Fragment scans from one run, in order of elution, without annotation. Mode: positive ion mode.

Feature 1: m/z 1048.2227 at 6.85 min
1048.2299 : 100 / 1046.7089 : 2 / 1046.2603 : 5 / 1045.7496 : 8 / 1045.2462 : 6 / 935.8829 : 2 / 853.5889 : 2 / 795.5395 : 2 / 681.4861 : 2 / 621.4262 : 2 / 505.3279 : 2 / 389.2575 : 2 / 273.2059 : 3 / 244.1665 : 1 / 186.1282 : 2 / 174.0673 : 3 / 117.0891 : 2 / 81.0275 : 2

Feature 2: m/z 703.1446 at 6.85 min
699.4960 : 32 / 525.3477 : 28 / 496.8276 : 28 / 439.2911 : 21 / 438.7898 : 21 / 438.2880 : 36 / 409.2697 : 32 / 389.2508 : 23 / 386.2196 : 25 / 380.2490 : 22 / 365.1372 : 100 / 351.2193 : 27 / 233.1739 : 34 / 186.1217 : 20 / 175.1303 : 26 / 117.0877 : 87 / 108.0822 : 24 / 99.0743 : 22

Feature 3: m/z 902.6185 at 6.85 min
902.6273 : 100 / 900.6466 : 12 / 900.1478 : 10 / 898.6609 : 8 / 777.6838 : 8 / 737.5042 : 7 / 623.4044 : 6 / 621.3694 : 7 / 505.3298 : 8 / 504.2911 : 9 / 447.2771 : 7 / 273.1844 : 7 / 262.0458 : 8 / 252.1692 : 6 / 157.1184 : 6 / 147.1133 : 7 / 108.0779 : 7 / 99.0350 : 6

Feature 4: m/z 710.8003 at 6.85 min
710.8079 : 11 / 707.8236 : 18 / 707.4857 : 41 / 707.1508 : 85 / 706.8162 : 33 / 706.4781 : 12 / 621.4309 : 12 / 563.3857 : 10 / 367.1427 : 11 / 366.1404 : 37 / 365.1367 : 100 / 233.1699 : 13 / 175.1282 : 17 / 157.1209 : 11 / 157.0980 : 15 / 137.1049 : 11 / 117.0856 : 13 / 108.0830 : 14

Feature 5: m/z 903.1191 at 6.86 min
903.1210 : 100 / 901.6083 : 55 / 900.6484 : 23 / 900.3051 : 6 / 900.1367 : 22 / 898.7067 : 7 / 893.7922 : 8 / 795.5352 : 7 / 786.5026 : 6 / 679.4273 : 7 / 624.0932 : 7 / 563.3987 : 6 / 541.3387 : 8 / 427.2234 : 8 / 302.2180 : 8 / 282.1876 : 7 / 253.0413 : 6 / 200.1151 : 8

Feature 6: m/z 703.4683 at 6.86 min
554.8681 : 13 / 505.3463 : 12 / 496.8459 : 15 / 467.3284 : 15 / 438.7936 : 17 / 438.2895 : 21 / 429.2876 : 15 / 409.7706 : 19 / 365.1376 : 100 / 283.2639 : 20 / 267.1769 : 15 / 247.8321 : 12 / 233.1731 : 18 / 175.1308 : 36 / 137.1036 : 11 / 117.0880 : 43 / 108.0810 : 24 / 99.0737 : 15

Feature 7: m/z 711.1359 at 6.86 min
711.1357 : 11 / 709.4509 : 15 / 707.8252 : 12 / 707.4875 : 100 / 707.1438 : 24 / 679.4521 : 14 / 563.3798 : 13 / 447.2939 : 12 / 366.1366 : 44 / 365.1359 : 88 / 328.1795 : 15 / 305.0936 : 12 / 227.2007 : 22 / 195.1501 : 16 / 175.1341 : 19 / 166.1218 : 12 / 117.0882 : 19 / 108.0829 : 12

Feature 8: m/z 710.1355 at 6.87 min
710.1417 : 5 / 708.1584 : 3 / 707.8197 : 5 / 707.4890 : 17 / 707.1512 : 52 / 706.8176 : 100 / 706.4844 : 93 / 706.1480 : 26 / 505.3377 : 4 / 367.1402 : 3 / 366.1345 : 9 / 365.1346 : 42 / 233.1775 : 3 / 227.1982 : 6 / 175.1298 : 4 / 137.1042 : 3 / 115.0723 : 5 / 108.0822 : 5

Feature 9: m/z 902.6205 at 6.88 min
902.6178 : 100 / 900.6352 : 11 / 900.5837 : 5 / 900.1769 : 6 / 899.9512 : 3 / 899.6680 : 9 / 899.6331 : 6 / 899.1459 : 6 / 898.6891 : 3 / 741.0830 : 3 / 738.4910 : 3 / 623.3730 : 3 / 621.4141 : 5 / 361.0210 : 3 / 335.2471 : 4 / 287.2852 : 4 / 200.1252 : 4 / 117.0841 : 5

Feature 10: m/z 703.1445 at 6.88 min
679.4623 : 18 / 563.3740 : 21 / 525.8551 : 21 / 467.8148 : 27 / 447.2943 : 31 / 438.2888 : 25 / 409.2699 : 22 / 380.2397 : 18 / 365.1335 : 100 / 351.2215 : 20 / 283.2635 : 26 / 247.8274 : 21 / 233.1736 : 23 / 186.1210 : 24 / 175.1335 : 32 / 117.0871 : 56 / 115.0711 : 36 / 108.0831 : 21

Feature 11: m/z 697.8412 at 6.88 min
554.3689 : 35 / 525.3516 : 39 / 496.8318 : 46 / 496.3244 : 66 / 467.3104 : 63 / 447.2897 : 35 / 438.2905 : 100 / 409.2646 : 81 / 380.2467 : 79 / 351.2234 : 39 / 325.2141 : 37 / 305.8697 : 39 / 273.1890 : 38 / 267.1775 : 84 / 247.8297 : 60 / 244.1641 : 41 / 215.1426 : 54 / 117.0892 : 41

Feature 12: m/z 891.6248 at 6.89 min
888.6044 : 36 / 888.1095 : 49 / 887.5949 : 100 / 795.5391 : 21 / 679.4587 : 20 / 621.4203 : 20 / 505.3351 : 20 / 389.2553 : 30 / 331.2313 : 34 / 302.7071 : 22 / 302.2033 : 21 / 273.1876 : 38 / 244.1642 : 76 / 233.1710 : 38 / 215.1454 : 34 / 186.1236 : 30 / 175.1300 : 53 / 99.0754 : 21

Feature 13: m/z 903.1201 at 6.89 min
903.1249 : 100 / 901.6191 : 29 / 901.1432 : 8 / 901.0282 : 3 / 900.6404 : 10 / 900.1422 : 4 / 875.1048 : 2 / 853.5920 : 3 / 621.4158 : 3 / 609.4023 : 2 / 563.3834 : 3 / 389.2762 : 3 / 331.7353 : 2 / 290.1477 : 2 / 235.1570 : 3 / 167.0698 : 2 / 118.0886 : 2 / 117.0875 : 3

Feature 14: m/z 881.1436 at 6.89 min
720.3703 : 18 / 445.2603 : 14 / 378.2852 : 21 / 349.2565 : 25 / 320.7377 : 16 / 311.2517 : 16 / 290.2042 : 17 / 262.1952 : 13 / 233.1732 : 85 / 217.1046 : 22 / 204.1498 : 38 / 175.1337 : 100 / 159.1367 : 22 / 157.1183 : 43 / 133.0823 : 26 / 117.0861 : 34 / 101.0933 : 16 / 87.0423 : 13

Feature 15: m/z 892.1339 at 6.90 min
888.6021 : 45 / 888.1065 : 100 / 679.4583 : 35 / 621.4259 : 51 / 563.3928 : 59 / 447.2943 : 42 / 389.2586 : 52 / 360.2545 : 40 / 331.2299 : 56 / 302.2094 : 86 / 273.1887 : 78 / 244.1643 : 68 / 215.1424 : 66 / 206.1368 : 42 / 186.1208 : 63 / 175.1314 : 64 / 115.0721 : 46 / 101.0914 : 46

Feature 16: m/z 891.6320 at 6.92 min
888.0960 : 49 / 853.5807 : 41 / 795.5434 : 44 / 737.4996 : 49 / 447.2988 : 59 / 360.2508 : 58 / 331.2261 : 59 / 302.2053 : 53 / 273.1847 : 100 / 244.1656 : 62 / 233.1722 : 43 / 215.1420 : 62 / 206.1452 : 45 / 186.1248 : 49 / 175.1298 : 76 / 115.0710 : 49 / 101.0933 : 70 / 99.0776 : 41

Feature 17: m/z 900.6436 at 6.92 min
900.6506 : 66 / 899.1354 : 57 / 897.6428 : 52 / 853.5900 : 76 / 796.5585 : 44 / 793.5512 : 44 / 737.5007 : 52 / 680.4670 : 45 / 679.4556 : 57 / 621.4095 : 44 / 564.3774 : 62 / 563.3669 : 43 / 505.3459 : 54 / 389.2606 : 48 / 331.2162 : 100 / 302.2114 : 51 / 273.1881 : 54 / 215.1408 : 54

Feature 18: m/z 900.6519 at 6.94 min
900.6488 : 89 / 898.6877 : 33 / 897.7297 : 36 / 896.3069 : 30 / 891.6241 : 32 / 883.5787 : 32 / 796.5471 : 34 / 737.5074 : 31 / 679.4547 : 44 / 564.3890 : 28 / 502.3753 : 31 / 380.7943 : 28 / 299.8355 : 31 / 261.1414 : 31 / 244.1625 : 55 / 215.1441 : 100 / 117.0911 : 32 / 81.0655 : 41

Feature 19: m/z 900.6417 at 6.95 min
898.5744 : 42 / 880.8772 : 46 / 853.5911 : 80 / 795.5413 : 88 / 752.8477 : 45 / 737.4882 : 41 / 680.4758 : 100 / 679.4501 : 54 / 605.5412 : 45 / 583.1675 : 42 / 505.3373 : 53 / 447.3045 : 45 / 394.9009 : 45 / 244.1744 : 41 / 233.1756 : 53 / 186.1289 : 45 / 159.1262 : 42 / 117.0884 : 62

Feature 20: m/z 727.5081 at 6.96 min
727.5105 : 45 / 725.8333 : 12 / 725.5896 : 100 / 725.1556 : 8 / 724.8186 : 10 / 698.1315 : 5 / 685.4390 : 8 / 664.4589 : 15 / 622.0262 : 9 / 608.4012 : 5 / 485.2760 : 5 / 394.9174 : 5 / 379.2464 : 6 / 267.1667 : 6 / 232.1113 : 5 / 185.0118 : 5 / 157.1226 : 5 / 133.0907 : 8

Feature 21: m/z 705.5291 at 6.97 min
554.3727 : 11 / 365.1362 : 100 / 305.8822 : 11 / 291.2154 : 18 / 283.2633 : 44 / 233.1694 : 19 / 232.1093 : 13 / 195.1488 : 16 / 175.1319 : 49 / 173.1155 : 11 / 157.1198 : 22 / 137.1033 : 22 / 117.0874 : 49 / 115.0695 : 16 / 108.0821 : 36 / 101.0894 : 13 / 99.0757 : 28 / 87.0376 : 12

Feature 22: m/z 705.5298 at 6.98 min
366.1367 : 32 / 365.1350 : 100 / 349.2517 : 12 / 284.2683 : 12 / 283.2622 : 44 / 261.1354 : 19 / 233.1740 : 34 / 231.1558 : 12 / 193.7686 : 18 / 175.1305 : 36 / 174.0688 : 12 / 173.1498 : 17 / 137.1023 : 13 / 117.0865 : 41 / 115.0699 : 15 / 108.0824 : 19 / 101.0941 : 14 / 87.0399 : 12

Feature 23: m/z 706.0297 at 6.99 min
366.1349 : 26 / 365.1375 : 100 / 357.2008 : 13 / 283.2629 : 56 / 261.1320 : 14 / 251.1872 : 12 / 233.1745 : 21 / 175.1307 : 55 / 173.1542 : 13 / 166.1255 : 17 / 159.1362 : 12 / 137.1042 : 28 / 117.0887 : 57 / 115.1070 : 31 / 115.0726 : 20 / 108.0816 : 19 / 99.0769 : 16 / 87.0415 : 15

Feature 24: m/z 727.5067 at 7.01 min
727.5081 : 54 / 725.8260 : 29 / 725.5881 : 100 / 725.5002 : 23 / 725.1541 : 13 / 725.0210 : 5 / 706.1476 : 5 / 665.4599 : 5 / 609.3932 : 8 / 496.2710 : 6 / 495.2628 : 8 / 309.2791 : 23 / 175.1284 : 5 / 173.1483 : 7 / 115.0716 : 7 / 108.0818 : 9 / 99.0748 : 5 / 81.0770 : 5

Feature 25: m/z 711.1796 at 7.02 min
709.5739 : 16 / 708.5849 : 16 / 707.5809 : 13 / 707.4882 : 32 / 679.4678 : 19 / 563.3774 : 12 / 367.1508 : 17 / 366.1399 : 43 / 365.1400 : 100 / 261.1346 : 13 / 233.1747 : 16 / 215.1479 : 12 / 176.1342 : 12 / 175.1337 : 25 / 166.1254 : 20 / 137.1055 : 15 / 117.0883 : 38 / 108.0803 : 22

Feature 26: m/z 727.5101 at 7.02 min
727.5067 : 33 / 725.8350 : 10 / 725.5933 : 100 / 725.4949 : 15 / 725.1636 : 14 / 724.8279 : 9 / 686.4245 : 7 / 685.4276 : 4 / 665.4695 : 4 / 664.4523 : 4 / 608.3951 : 7 / 397.2383 : 4 / 309.2775 : 5 / 244.1755 : 3 / 231.2016 : 7 / 204.1562 : 4 / 175.1332 : 4 / 115.0741 : 4

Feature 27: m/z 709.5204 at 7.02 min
707.5789 : 14 / 707.4918 : 5 / 707.1548 : 10 / 706.8175 : 19 / 706.5660 : 6 / 706.4813 : 29 / 706.1476 : 36 / 366.1354 : 15 / 365.1364 : 100 / 349.2574 : 4 / 283.2694 : 5 / 233.1739 : 9 / 175.1308 : 20 / 166.1272 : 5 / 137.1018 : 6 / 117.0874 : 10 / 115.0726 : 4 / 87.0373 : 6

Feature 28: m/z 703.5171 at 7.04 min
583.9021 : 14 / 446.2915 : 14 / 380.2516 : 14 / 366.1342 : 24 / 365.1364 : 100 / 291.2163 : 24 / 284.2713 : 24 / 283.2614 : 58 / 233.1734 : 40 / 195.1483 : 20 / 175.1281 : 31 / 157.1193 : 17 / 117.0867 : 25 / 115.0719 : 20 / 108.0838 : 31 / 101.0922 : 22 / 99.0807 : 26 / 87.0387 : 14

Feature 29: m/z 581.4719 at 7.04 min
581.4774 : 100 / 579.6653 : 11 / 579.3289 : 7 / 579.1755 : 5 / 578.6874 : 7 / 578.6641 : 6 / 495.9428 : 7 / 428.7841 : 7 / 417.0479 : 8 / 411.3619 : 20 / 379.2687 : 5 / 337.1086 : 11 / 313.3321 : 5 / 281.2957 : 9 / 281.2347 : 6 / 267.1563 : 13 / 257.2259 : 6 / 255.0062 : 6

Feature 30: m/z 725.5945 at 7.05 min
725.5908 : 100 / 723.5677 : 9 / 665.4756 : 5 / 664.4565 : 17 / 663.4545 : 33 / 608.3917 : 5 / 607.3857 : 12 / 552.3387 : 6 / 495.2702 : 20 / 389.2428 : 5 / 291.2294 : 5 / 283.2646 : 8 / 233.1770 : 8 / 213.1187 : 5 / 166.1261 : 5 / 117.0897 : 12 / 115.1083 : 8 / 115.0734 : 11

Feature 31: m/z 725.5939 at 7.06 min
725.5887 : 100 / 723.5671 : 5 / 723.4987 : 5 / 685.4448 : 4 / 664.4622 : 11 / 663.4523 : 28 / 608.3885 : 5 / 607.3920 : 12 / 551.3258 : 10 / 495.2706 : 6 / 381.1774 : 5 / 309.2856 : 5 / 233.1734 : 11 / 203.0947 : 6 / 175.1360 : 7 / 137.1051 : 6 / 117.0874 : 4 / 115.0705 : 4

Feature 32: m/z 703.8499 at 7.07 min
701.5158 : 8 / 525.8569 : 8 / 496.8382 : 8 / 483.3485 : 8 / 407.3053 : 8 / 366.1403 : 43 / 365.1362 : 100 / 291.2155 : 8 / 283.2638 : 31 / 261.1319 : 10 / 233.1772 : 28 / 193.7729 : 9 / 175.1300 : 30 / 157.1203 : 19 / 137.1074 : 23 / 117.0872 : 50 / 115.0716 : 14 / 99.0735 : 9

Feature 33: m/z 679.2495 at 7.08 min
367.1353 : 4 / 366.1376 : 25 / 365.1339 : 100 / 338.1095 : 16 / 337.1054 : 54

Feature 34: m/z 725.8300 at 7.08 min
725.8271 : 100 / 723.5690 : 12 / 679.4597 : 11 / 665.4601 : 12 / 664.4596 : 48 / 663.4610 : 26 / 608.3934 : 15 / 607.3884 : 34 / 552.3286 : 14 / 551.3235 : 14 / 505.3398 : 12 / 495.2659 : 16 / 441.3093 : 11 / 380.2487 : 11 / 363.9132 : 12 / 309.2784 : 19 / 175.1312 : 19 / 117.0852 : 18

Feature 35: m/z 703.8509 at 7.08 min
366.1453 : 13 / 365.1356 : 100 / 291.2260 : 6 / 283.2665 : 27 / 272.6957 : 6 / 261.1336 : 8 / 234.1779 : 7 / 233.1785 : 20 / 224.1696 : 7 / 175.1308 : 35 / 173.1566 : 6 / 166.1234 : 15 / 158.1150 : 6 / 137.1023 : 18 / 117.0875 : 47 / 115.0724 : 6 / 108.0823 : 34 / 99.0746 : 13

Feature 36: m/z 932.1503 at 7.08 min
932.1413 : 100 / 930.6396 : 13 / 930.1732 : 12 / 929.6718 : 21 / 929.1589 : 12 / 854.3844 : 6 / 795.5177 : 6 / 781.7081 : 5 / 763.7542 : 5 / 755.3228 : 6 / 726.1821 : 6 / 583.8849 : 7 / 374.1105 : 6 / 291.2251 : 7 / 233.1112 : 6 / 206.1404 : 6 / 158.9825 : 6 / 118.0904 : 5

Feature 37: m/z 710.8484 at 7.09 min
708.5828 : 22 / 707.5777 : 29 / 707.4797 : 13 / 447.2907 : 10 / 366.1394 : 29 / 365.1375 : 100 / 299.2111 : 8 / 273.1954 : 10 / 233.1756 : 17 / 215.1479 : 11 / 195.1463 : 13 / 175.1335 : 14 / 166.1249 : 20 / 157.1175 : 9 / 137.1032 : 11 / 117.0872 : 22 / 108.0797 : 11 / 81.0270 : 12

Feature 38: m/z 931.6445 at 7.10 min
931.6459 : 100 / 929.1481 : 7 / 927.6902 : 7 / 927.6375 : 7 / 795.5339 : 6 / 737.5014 : 5 / 535.4707 : 6 / 505.3470 : 5 / 504.3360 : 5 / 500.8325 : 4 / 411.2483 : 6 / 299.0571 : 5 / 267.1714 : 5 / 215.1682 : 5 / 215.1526 : 5 / 175.1442 : 5 / 157.0967 : 4 / 115.0741 : 5

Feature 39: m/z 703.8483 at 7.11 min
366.1384 : 21 / 365.1352 : 100 / 283.2617 : 13 / 269.2403 : 7 / 234.1772 : 16 / 233.1746 : 25 / 204.1520 : 9 / 175.1291 : 34 / 166.1267 : 10 / 158.1212 : 9 / 137.1089 : 15 / 117.0865 : 30 / 115.0730 : 14 / 108.0820 : 37 / 101.0924 : 9 / 99.0779 : 7 / 88.0435 : 9 / 87.0376 : 8

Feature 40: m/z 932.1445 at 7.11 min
932.1462 : 100 / 930.6140 : 12 / 930.1517 : 5 / 929.6740 : 13 / 929.1685 : 12 / 928.6516 : 4 / 911.6392 : 5 / 911.5955 : 4 / 796.5413 : 4 / 795.5377 : 4 / 782.4806 : 4 / 586.2499 : 4 / 502.0832 : 4 / 302.2056 : 4 / 233.1722 : 4 / 186.1229 : 5 / 174.1455 : 4 / 101.0931 : 6

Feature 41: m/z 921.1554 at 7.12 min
917.6281 : 26 / 917.1262 : 31 / 916.6238 : 25 / 679.4686 : 41 / 621.4449 : 33 / 505.3469 : 46 / 389.2632 : 32 / 302.2071 : 63 / 293.2000 : 26 / 273.1881 : 100 / 244.1648 : 73 / 233.1724 : 47 / 215.1441 : 67 / 175.1299 : 59 / 159.1363 : 33 / 117.0861 : 25 / 115.0726 : 28 / 99.0761 : 27

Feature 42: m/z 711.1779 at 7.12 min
708.5805 : 23 / 708.5059 : 15 / 707.5860 : 28 / 679.4529 : 18 / 448.2931 : 15 / 447.2954 : 22 / 366.1425 : 32 / 365.1336 : 100 / 302.2100 : 15 / 233.1705 : 47 / 224.1717 : 13 / 215.1486 : 38 / 195.1442 : 20 / 175.1342 : 27 / 117.0873 : 40 / 115.0706 : 15 / 108.0804 : 33 / 87.0389 : 16

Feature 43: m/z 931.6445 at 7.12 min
931.6445 : 100 / 929.6721 : 6 / 929.6469 : 5 / 929.1549 : 5 / 921.1583 : 2 / 853.5873 : 2 / 795.5239 : 3 / 737.5125 : 3 / 621.4136 : 12 / 563.3692 : 2 / 505.3377 : 3 / 447.2945 : 5 / 360.2498 : 2 / 235.1593 : 4 / 221.0897 : 2 / 215.1460 : 4 / 157.1019 : 2 / 99.0771 : 4

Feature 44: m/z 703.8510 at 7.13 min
367.2581 : 6 / 366.1367 : 9 / 365.1376 : 100 / 349.2535 : 10 / 291.2122 : 9 / 284.2590 : 6 / 283.2639 : 16 / 251.1838 : 6 / 233.1732 : 16 / 195.1454 : 7 / 175.1293 : 39 / 166.1247 : 7 / 137.1032 : 10 / 117.0859 : 38 / 115.0722 : 17 / 108.0831 : 6 / 101.0920 : 10 / 87.0374 : 6

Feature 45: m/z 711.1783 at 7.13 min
708.5811 : 36 / 707.5807 : 59 / 366.1443 : 49 / 365.1345 : 100 / 291.2177 : 33 / 273.1851 : 34 / 244.1665 : 39 / 233.1755 : 35 / 215.1483 : 29 / 195.8026 : 32 / 195.1510 : 43 / 175.1289 : 55 / 166.1246 : 52 / 157.1200 : 33 / 137.1035 : 75 / 117.0867 : 75 / 108.0829 : 47 / 101.0922 : 33

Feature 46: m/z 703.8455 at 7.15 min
483.3556 : 12 / 366.1418 : 18 / 365.1353 : 100 / 291.2180 : 25 / 283.2602 : 27 / 233.1749 : 42 / 224.1701 : 10 / 204.1507 : 10 / 175.1304 : 60 / 166.1279 : 30 / 157.1190 : 27 / 137.1018 : 24 / 118.0903 : 11 / 117.0873 : 78 / 115.0724 : 29 / 108.0809 : 34 / 99.0758 : 17 / 87.0392 : 21

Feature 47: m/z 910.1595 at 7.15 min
483.3553 : 14 / 425.3022 : 16 / 349.2525 : 15 / 320.2354 : 19 / 291.7165 : 13 / 291.2161 : 32 / 262.1970 : 20 / 233.1714 : 100 / 224.1700 : 13 / 175.1296 : 60 / 166.1267 : 21 / 157.1168 : 15 / 137.1037 : 25 / 117.0878 : 44 / 115.0726 : 31 / 108.0830 : 26 / 101.0885 : 13 / 87.0401 : 17

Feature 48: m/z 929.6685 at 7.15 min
929.6619 : 100 / 926.6663 : 36 / 924.3987 : 38 / 921.1384 : 35 / 911.6420 : 60 / 803.2220 : 34 / 795.5469 : 38 / 787.9192 : 41 / 748.8492 : 42 / 737.5109 : 39 / 679.4503 : 44 / 621.4324 : 52 / 447.2873 : 77 / 372.0963 : 47 / 233.1723 : 81 / 215.1435 : 63 / 157.1019 : 45 / 145.0816 : 35

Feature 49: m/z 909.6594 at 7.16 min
599.4490 : 23 / 367.2632 : 21 / 349.2583 : 37 / 320.2419 : 20 / 291.2195 : 47 / 262.1969 : 34 / 233.1719 : 43 / 224.1678 : 34 / 204.1552 : 77 / 195.1453 : 21 / 175.1336 : 100 / 137.1044 : 46 / 117.0881 : 72 / 115.0680 : 34 / 108.0825 : 29 / 101.0881 : 28 / 99.0748 : 21 / 87.0413 : 24

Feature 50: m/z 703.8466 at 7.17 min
366.1416 : 11 / 365.1368 : 100 / 283.2603 : 11 / 253.1873 : 9 / 233.1767 : 37 / 224.1697 : 19 / 204.1606 : 11 / 195.1454 : 15 / 176.1270 : 11 / 175.1309 : 60 / 157.1215 : 10 / 137.1021 : 18 / 117.0865 : 48 / 115.0709 : 14 / 108.0833 : 21 / 101.0887 : 9 / 99.0766 : 25 / 87.0397 : 23

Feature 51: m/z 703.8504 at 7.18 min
366.1335 : 11 / 365.1333 : 88 / 349.2551 : 12 / 291.2123 : 17 / 262.2016 : 10 / 233.1724 : 50 / 204.1523 : 17 / 176.1351 : 10 / 175.1317 : 77 / 166.1269 : 18 / 157.1218 : 26 / 137.1050 : 25 / 117.0869 : 100 / 115.0719 : 20 / 108.0810 : 36 / 101.0900 : 16 / 99.0752 : 18 / 87.0387 : 25

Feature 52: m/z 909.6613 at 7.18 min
494.3624 : 16 / 425.3128 : 22 / 349.2570 : 21 / 320.2381 : 37 / 291.2165 : 29 / 262.2017 : 21 / 234.1774 : 15 / 233.1751 : 90 / 215.1615 : 19 / 204.1652 : 16 / 195.1491 : 18 / 175.1300 : 100 / 166.1267 : 15 / 157.1215 : 17 / 117.0872 : 49 / 115.0679 : 14 / 108.0831 : 23 / 101.0968 : 15

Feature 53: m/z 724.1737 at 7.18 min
724.1690 : 52 / 722.5416 : 22 / 721.4849 : 25 / 664.4548 : 37 / 663.4526 : 100 / 607.3885 : 42 / 583.3896 : 22 / 563.3793 : 25 / 551.3348 : 25 / 495.2667 : 23 / 283.2644 : 27 / 273.1813 : 31 / 267.1780 : 40 / 251.8134 : 43 / 213.1218 : 28 / 195.1430 : 22 / 117.0889 : 44 / 115.0715 : 25

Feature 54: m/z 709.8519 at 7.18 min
707.5801 : 45 / 621.4120 : 13 / 563.3784 : 13 / 447.2905 : 13 / 366.1362 : 27 / 365.1369 : 100 / 233.1702 : 24 / 215.1421 : 14 / 204.1538 : 12 / 195.1474 : 21 / 186.1225 : 16 / 175.1324 : 17 / 166.1242 : 20 / 157.1210 : 15 / 137.1030 : 21 / 117.0879 : 38 / 108.0795 : 22 / 99.0742 : 13

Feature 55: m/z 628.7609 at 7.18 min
628.7576 : 100 / 626.5247 : 12 / 625.5327 : 23 / 563.3737 : 12 / 447.2994 : 14 / 444.2740 : 11 / 380.2508 : 11 / 358.2084 : 15 / 357.0957 : 12 / 319.6884 : 11 / 283.2754 : 15 / 262.1915 : 11 / 261.1535 : 12 / 233.1096 : 11 / 213.1194 : 11 / 204.0848 : 12 / 191.0198 : 12 / 99.0754 : 12

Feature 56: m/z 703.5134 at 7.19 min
483.3510 : 14 / 425.3160 : 15 / 367.2726 : 12 / 365.1362 : 79 / 291.2155 : 31 / 283.2605 : 20 / 233.1741 : 61 / 195.1444 : 14 / 175.1317 : 100 / 166.1264 : 30 / 157.1217 : 17 / 137.1045 : 32 / 117.0881 : 91 / 115.0726 : 30 / 108.0813 : 72 / 101.0910 : 29 / 99.0745 : 42 / 87.0387 : 33

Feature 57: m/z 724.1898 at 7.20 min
720.6146 : 24 / 664.4496 : 59 / 663.4580 : 100 / 607.3909 : 38 / 496.2704 : 22 / 495.3118 : 32 / 495.2542 : 20 / 447.2873 : 27 / 409.2643 : 20 / 311.8537 : 19 / 283.2621 : 25 / 194.1063 : 25 / 175.1298 : 33 / 173.1157 : 24 / 166.1237 : 37 / 157.1205 : 32 / 117.0888 : 72 / 115.0697 : 22

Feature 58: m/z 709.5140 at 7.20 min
707.5821 : 36 / 706.4788 : 16 / 563.3757 : 16 / 505.3329 : 8 / 366.1380 : 32 / 365.1377 : 100 / 291.2175 : 9 / 233.1748 : 20 / 215.1470 : 18 / 186.1236 : 8 / 175.1303 : 29 / 166.1246 : 17 / 157.1201 : 16 / 137.1023 : 34 / 117.0872 : 31 / 115.0713 : 14 / 108.0819 : 22 / 99.0778 : 15

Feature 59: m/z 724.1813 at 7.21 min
679.4449 : 46 / 664.4492 : 76 / 663.4645 : 80 / 607.3801 : 54 / 551.3261 : 66 / 438.2873 : 53 / 357.2042 : 49 / 313.2003 : 47 / 283.2666 : 50 / 271.1634 : 57 / 233.1758 : 54 / 193.7719 : 64 / 175.1315 : 82 / 157.1182 : 44 / 117.0852 : 93 / 108.0818 : 100 / 99.0766 : 41 / 87.0377 : 56

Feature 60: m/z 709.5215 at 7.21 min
707.5799 : 42 / 707.4723 : 9 / 621.4140 : 10 / 505.3379 : 15 / 366.1400 : 20 / 365.1353 : 100 / 291.2128 : 11 / 233.1738 : 24 / 215.1471 : 19 / 195.8013 : 19 / 175.1311 : 25 / 166.1266 : 22 / 157.1201 : 31 / 137.1042 : 19 / 117.0876 : 24 / 115.0702 : 15 / 108.0808 : 15 / 99.0779 : 11

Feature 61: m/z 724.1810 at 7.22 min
679.4691 : 48 / 663.4589 : 100 / 607.3880 : 59 / 347.1331 : 35 / 325.2200 : 37 / 289.1460 : 41 / 271.1656 : 70 / 267.1831 : 34 / 261.1337 : 44 / 233.1739 : 68 / 213.7805 : 50 / 203.0898 : 51 / 193.7744 : 56 / 175.1312 : 77 / 157.1197 : 36 / 117.0875 : 86 / 108.0810 : 38 / 87.0366 : 40

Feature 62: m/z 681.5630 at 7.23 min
681.5660 : 42 / 366.1411 : 28 / 365.1362 : 100 / 338.1121 : 14 / 337.1028 : 46

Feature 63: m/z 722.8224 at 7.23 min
679.4589 : 52 / 664.4575 : 46 / 663.4475 : 100 / 467.8158 : 35 / 439.2899 : 46 / 438.7912 : 39 / 438.2888 : 41 / 409.7671 : 49 / 319.1718 : 42 / 247.8278 : 38 / 244.1618 : 50 / 233.1732 : 38 / 193.7716 : 41 / 175.1365 : 53 / 157.1031 : 38 / 117.0858 : 35 / 108.0813 : 34 / 99.0735 : 36

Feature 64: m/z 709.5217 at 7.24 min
707.5782 : 51 / 563.3797 : 15 / 505.3307 : 23 / 366.1381 : 25 / 365.1368 : 100 / 233.1730 : 53 / 215.1495 : 24 / 186.1212 : 27 / 175.1339 : 47 / 166.1248 : 34 / 157.1223 : 13 / 137.1060 : 27 / 117.0897 : 43 / 115.0717 : 14 / 108.0834 : 30 / 101.0906 : 14 / 99.0761 : 18 / 87.0391 : 14

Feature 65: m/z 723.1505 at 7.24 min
685.4532 : 42 / 663.4574 : 53 / 496.3301 : 46 / 409.7655 : 43 / 389.2453 : 38 / 386.2258 : 44 / 363.9131 : 46 / 357.2046 : 69 / 305.8737 : 59 / 287.1988 : 38 / 283.2619 : 79 / 215.1417 : 39 / 204.1547 : 36 / 175.1333 : 100 / 166.1257 : 61 / 137.1017 : 69 / 117.0885 : 56 / 108.0837 : 50

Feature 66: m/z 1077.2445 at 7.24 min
1077.2509 : 100 / 1075.2600 : 6 / 1074.7645 : 15 / 1074.2737 : 14 / 1068.0417 : 4 / 1055.6218 : 3 / 951.6585 : 3 / 795.5536 : 4 / 739.5231 : 3 / 621.4132 : 5 / 522.8107 : 3 / 438.0468 : 5 / 394.2713 : 3 / 302.7077 : 3 / 289.1736 : 3 / 261.1289 : 4 / 206.1393 : 9 / 115.0725 : 4

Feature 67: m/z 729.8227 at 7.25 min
729.8129 : 12 / 727.5963 : 6 / 726.8336 : 23 / 726.5932 : 41 / 726.4981 : 90 / 726.3516 : 6 / 726.1631 : 100 / 725.8302 : 97 / 725.5931 : 11 / 725.5037 : 7 / 685.4307 : 9 / 679.4540 : 10 / 621.4177 : 8 / 365.1429 : 10 / 309.2791 : 7 / 185.1114 : 6 / 166.1238 : 7 / 117.0861 : 12

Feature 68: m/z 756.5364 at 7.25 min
756.5332 : 100 / 754.5457 : 47 / 754.0609 : 23 / 753.6218 : 67 / 752.6079 : 55 / 726.8241 : 21 / 725.8306 : 19 / 679.4408 : 17 / 678.4731 : 18 / 547.4704 : 17 / 475.3111 : 16 / 467.2164 : 19 / 433.2707 : 18 / 388.2879 : 18 / 380.9199 : 20 / 242.1408 : 16 / 193.1059 : 18 / 108.0813 : 24

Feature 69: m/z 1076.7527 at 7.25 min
1076.7480 : 100 / 1074.8888 : 4 / 1074.7611 : 11 / 1074.3490 : 4 / 1074.2710 : 12 / 912.6572 : 6 / 893.6082 : 3 / 854.5815 : 3 / 795.5570 : 3 / 737.5148 : 3 / 680.7817 : 3 / 572.9177 : 3 / 563.3928 : 3 / 557.6349 : 3 / 320.1798 : 3 / 273.1890 : 4 / 264.1832 : 4 / 87.0390 : 3

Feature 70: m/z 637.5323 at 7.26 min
637.5348 : 100 / 635.5180 : 8 / 618.5773 : 6 / 609.1974 : 5 / 576.3358 : 6 / 337.1672 : 5 / 337.1035 : 9 / 325.1961 : 8 / 321.1229 : 5 / 320.7917 : 5 / 319.2481 : 7 / 312.3024 : 5 / 283.2628 : 5 / 247.1700 : 5 / 228.1452 : 7 / 186.0775 : 6 / 184.0941 : 4 / 163.0744 : 5

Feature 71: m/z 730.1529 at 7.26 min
727.8262 : 13 / 727.5928 : 19 / 727.1588 : 19 / 726.8383 : 48 / 726.5959 : 48 / 726.5016 : 100 / 726.1633 : 93 / 680.4557 : 12 / 309.2791 : 13 / 291.2104 : 11 / 233.1760 : 17 / 186.1198 : 17 / 175.1332 : 27 / 166.1250 : 22 / 157.1193 : 15 / 117.0901 : 24 / 115.0694 : 11 / 99.0779 : 15

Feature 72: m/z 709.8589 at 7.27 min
707.5821 : 50 / 563.3869 : 16 / 505.3337 : 18 / 447.2925 : 23 / 366.1380 : 28 / 365.1358 : 100 / 233.1749 : 26 / 224.1694 : 14 / 215.1471 : 36 / 195.8018 : 15 / 186.1234 : 14 / 175.1306 : 32 / 166.1258 : 33 / 157.1196 : 17 / 137.1047 : 17 / 117.0877 : 53 / 108.0814 : 38 / 99.0771 : 14

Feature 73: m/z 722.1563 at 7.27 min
679.4697 : 52 / 663.4529 : 75 / 554.3714 : 55 / 525.8635 : 48 / 496.3286 : 54 / 467.3096 : 100 / 447.2962 : 70 / 438.7868 : 73 / 438.2850 : 73 / 409.2693 : 83 / 380.7514 : 55 / 291.1580 : 57 / 283.2640 : 52 / 233.1756 : 51 / 215.1569 : 50 / 213.1174 : 53 / 175.1308 : 100 / 117.0869 : 66

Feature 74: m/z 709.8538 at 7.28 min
707.5802 : 57 / 447.2901 : 17 / 366.1436 : 20 / 365.1361 : 100 / 244.1649 : 16 / 233.1746 : 35 / 224.1684 : 17 / 215.1491 : 37 / 195.8025 : 30 / 195.1492 : 21 / 186.1208 : 25 / 175.1303 : 40 / 166.1248 : 43 / 137.1033 : 49 / 117.0871 : 43 / 115.0707 : 20 / 108.0819 : 44 / 99.0765 : 28

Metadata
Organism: Homo sapiens
Acquired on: maXis
Clinical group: healthy
Material: skin
Project: DrugMetabolism
